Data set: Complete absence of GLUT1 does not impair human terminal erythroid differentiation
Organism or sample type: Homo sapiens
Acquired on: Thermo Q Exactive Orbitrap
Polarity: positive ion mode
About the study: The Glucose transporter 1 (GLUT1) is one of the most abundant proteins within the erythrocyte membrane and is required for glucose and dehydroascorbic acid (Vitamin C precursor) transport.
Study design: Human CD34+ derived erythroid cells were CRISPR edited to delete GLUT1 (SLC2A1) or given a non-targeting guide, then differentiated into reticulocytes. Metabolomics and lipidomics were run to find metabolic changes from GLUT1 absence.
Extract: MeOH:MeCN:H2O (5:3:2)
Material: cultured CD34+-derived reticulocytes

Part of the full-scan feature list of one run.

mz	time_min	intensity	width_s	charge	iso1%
188.1756	0.62	2.9e5	2	-	-
199.9907	0.62	2.9e5	3	-	-
239.1059	0.62	7.4e7	2	1	8
277.0616	0.62	5.5e7	2	1	8
219.0266	0.62	1.8e7	2	1	7
477.2044	0.62	6.3e6	1	1	19
90.0557	0.62	3.9e6	2	1	4
169.0584	0.62	2.1e6	2	-	-
414.9608	0.62	1.3e6	2	1	10
185.0323	0.62	1.2e6	2	-	-
398.9870	0.62	1.1e6	2	-	-
76.0402	0.62	1.1e6	2	-	-
521.1685	0.62	1.0e6	2	1	19
400.9838	0.62	8.1e5	2	-	-
120.0659	0.62	7.7e5	2	-	-
377.0050	0.62	6.6e5	2	-	-
474.9166	0.62	6.0e5	2	-	-
246.1811	0.62	6.0e5	2	1	12
288.7686	0.62	5.7e5	2	-	-
472.9196	0.62	5.6e5	2	-	-
458.9425	0.62	5.4e5	2	-	-
537.1423	0.62	5.0e5	2	-	-
151.0479	0.62	4.9e5	2	-	-
456.9456	0.62	4.7e5	2	-	-
205.0682	0.62	4.4e5	2	-	-
240.1043	0.62	4.2e5	3	-	-
430.9349	0.62	4.1e5	2	-	-
179.1284	0.62	4.0e5	2	-	-
379.0019	0.62	3.6e5	2	-	-
230.8101	0.62	3.6e5	2	-	-
432.9321	0.62	3.3e5	2	-	-
238.8625	0.62	3.3e5	8	-	-
392.9789	0.62	3.2e5	2	-	-
532.8751	0.62	3.1e5	2	-	-
590.8334	0.62	3.1e5	2	-	-
176.0918	0.62	2.8e5	2	-	-
203.0525	0.63	9.4e7	2	1	7
104.1074	0.63	3.0e7	2	1	5
130.0501	0.63	6.0e6	2	1	5
383.1158	0.63	5.8e6	2	1	14
499.1863	0.63	4.9e6	2	1	19
147.0765	0.63	4.4e6	2	1	5
515.1604	0.63	3.5e6	1	-	-
148.0605	0.63	2.5e6	2	1	6
258.1101	0.63	2.0e6	1	-	-
214.8361	0.63	1.4e6	2	-	-
212.8391	0.63	1.3e6	2	-	-
198.8622	0.63	1.3e6	2	-	-
196.8652	0.63	1.3e6	2	-	-
441.1512	0.63	1.2e6	2	-	-
318.9698	0.63	1.1e6	2	-	-
737.2847	0.63	1.1e6	1	-	-
138.9065	0.63	9.7e5	2	-	-
184.0734	0.63	9.5e5	1	-	-
256.8207	0.63	9.1e5	2	-	-
272.7946	0.63	8.7e5	2	-	-
134.0449	0.63	8.3e5	4	-	-
150.1126	0.63	8.0e5	2	-	-
270.7975	0.63	7.3e5	2	-	-
254.8236	0.63	6.9e5	2	-	-
192.0243	0.63	6.8e5	3	-	-
357.2493	0.63	6.7e5	2	-	-
84.0452	0.63	6.7e5	2	-	-
87.0812	0.63	6.4e5	1	-	-
320.9669	0.63	6.4e5	2	-	-
140.9036	0.63	6.1e5	3	-	-
154.8804	0.63	6.1e5	3	-	-
196.8779	0.63	5.9e5	8	-	-
170.8544	0.63	5.8e5	3	-	-
376.9284	0.63	5.5e5	2	-	-
463.1331	0.63	5.3e5	2	-	-
330.7533	0.63	5.2e5	2	-	-
274.7917	0.63	4.7e5	2	-	-
258.8178	0.63	4.7e5	2	-	-
170.0424	0.63	4.5e5	3	-	-
172.8515	0.63	4.4e5	2	-	-
178.0087	0.63	4.3e5	3	-	-
286.7715	0.63	4.2e5	2	-	-
228.8130	0.63	4.2e5	2	-	-
334.9436	0.63	4.2e5	2	-	-
102.0555	0.63	4.0e5	2	-	-
403.0287	0.63	4.0e5	3	-	-
388.7119	0.63	4.0e5	2	-	-
156.8776	0.63	4.0e5	3	-	-
404.6858	0.63	3.9e5	2	-	-
365.1054	0.63	3.8e5	2	-	-
200.8592	0.63	3.8e5	2	-	-
152.0318	0.63	3.7e5	2	-	-
378.9254	0.63	3.7e5	2	-	-
390.7089	0.63	3.6e5	2	-	-
419.0025	0.63	3.5e5	3	-	-
406.6830	0.63	3.4e5	2	-	-
332.7503	0.63	3.3e5	2	-	-
328.7562	0.63	3.0e5	2	-	-
399.0899	0.63	2.9e5	2	-	-
214.0063	0.63	2.9e5	3	-	-
88.0400	0.63	2.9e5	3	-	-
394.8995	0.63	2.8e5	2	-	-
162.1125	0.63	2.2e7	2	1	8
118.0867	0.63	5.9e6	2	-	-
129.0661	0.63	5.3e6	2	1	6
367.1647	0.63	7.0e5	2	-	-
154.0588	0.63	6.4e5	2	-	-
222.8886	0.63	3.3e5	7	-	-
132.0768	0.64	8.1e7	2	1	4
370.1756	0.64	6.1e6	2	1	13
206.1521	0.64	2.3e6	2	2	22
170.0328	0.64	9.6e5	2	-	-
133.0741	0.64	8.7e5	2	-	-
242.6421	0.64	8.5e5	2	2	22
114.0667	0.64	7.4e5	2	-	-
484.2767	0.64	7.0e5	2	1	29
136.0483	0.64	6.4e5	2	-	-
146.1177	0.64	1.9e7	2	1	8
116.0711	0.64	4.4e6	2	1	5
87.0812	0.64	7.8e5	3	-	-
332.5617	0.64	3.9e5	3	-	-
148.1333	0.64	3.6e5	2	-	-
70.0661	0.64	3.3e5	2	-	-
348.0703	0.65	2.3e6	2	1	12
244.0791	0.65	7.3e5	3	1	9
97.0291	0.65	3.4e5	2	-	-
144.1020	0.66	4.1e5	2	-	-
134.0271	0.66	2.8e5	1	-	-
159.0627	0.66	5.6e5	2	-	-
204.1228	0.67	5.6e7	2	1	10
202.1799	0.67	4.3e7	2	1	12
308.0906	0.67	3.4e7	1	1	11
241.1544	0.67	1.6e7	2	1	12
330.0726	0.67	1.2e7	2	1	11
229.1545	0.67	9.2e6	2	1	11
346.0466	0.67	4.5e6	1	1	9
352.0545	0.67	3.3e6	2	1	13
243.1827	0.67	1.9e6	1	2	29
374.0365	0.67	1.8e6	2	1	11
368.0285	0.67	1.8e6	2	1	9
307.0829	0.67	1.8e6	1	2	26
102.1282	0.67	1.6e6	2	1	7
390.0103	0.67	1.2e6	2	1	12
179.0484	0.67	1.2e6	1	-	-
222.0847	0.67	1.1e6	1	-	-
384.7715	0.67	1.1e6	1	2	45
192.1594	0.67	1.0e6	1	-	-
160.1331	0.67	7.7e5	1	-	-
85.0292	0.67	6.7e5	4	-	-
485.3580	0.67	6.6e5	1	1	35
238.0587	0.67	6.0e5	1	-	-
256.8501	0.67	5.8e5	1	3	54
158.1539	0.67	5.7e5	2	-	-
568.1714	0.67	5.7e5	1	-	-
546.1893	0.67	5.3e5	1	1	23
246.2061	0.67	5.0e5	1	-	-
366.1324	0.67	5.0e5	1	-	-
314.0842	0.67	4.6e5	2	-	-
380.1482	0.67	4.4e5	1	-	-
145.0495	0.67	4.4e5	2	-	-
183.0763	0.67	4.4e5	1	-	-
274.0917	0.67	3.9e5	2	-	-
424.1012	0.67	3.7e5	1	-	-
338.1011	0.67	3.6e5	1	-	-
405.9840	0.67	3.5e5	1	-	-
613.1585	0.67	3.3e5	1	-	-
431.9956	0.67	3.1e5	1	-	-
233.0587	0.67	3.1e5	1	-	-
293.1905	0.67	3.1e5	1	-	-
521.3348	0.67	3.0e5	1	-	-
447.9694	0.67	2.8e5	1	-	-
218.1386	0.67	3.5e6	2	1	11
344.0584	0.67	2.6e6	2	1	13
322.0765	0.67	2.5e6	2	1	13
112.1124	0.67	2.4e6	2	1	7
366.0404	0.67	8.0e5	2	1	12
360.0323	0.67	7.5e5	2	-	-
323.0112	0.67	6.0e5	5	-	-
215.0160	0.67	5.3e5	1	-	-
382.0142	0.67	4.5e5	2	-	-
304.0660	0.67	4.3e5	2	-	-
212.0430	0.67	4.0e5	9	-	-
302.1959	0.67	3.4e5	2	-	-
261.0369	0.67	3.0e5	3	-	-
388.0224	0.67	2.9e5	2	-	-
98.9847	0.68	7.3e6	6	-	-
142.9481	0.68	1.6e6	8	-	-
158.9220	0.68	6.8e5	7	-	-
113.0713	0.69	5.3e5	6	-	-
74.0609	0.75	3.6e5	12	-	-
308.0905	0.80	1.5e7	4	1	11
123.0555	0.80	5.3e5	13	1	7
179.0484	0.80	5.1e5	4	1	5
307.0829	0.81	1.5e6	4	2	26
202.1800	0.83	2.9e6	5	1	12
428.0363	0.87	6.9e5	44	1	11
424.1015	0.87	4.5e5	8	1	16
344.0585	0.93	3.1e6	10	1	12
360.0324	0.93	8.2e5	9	1	14
322.0765	0.95	9.9e6	8	1	12
304.0660	0.95	1.8e6	8	1	13
276.0712	0.95	5.5e5	8	1	10
665.1277	0.95	4.4e5	5	1	34
366.1326	0.95	6.7e5	4	1	24
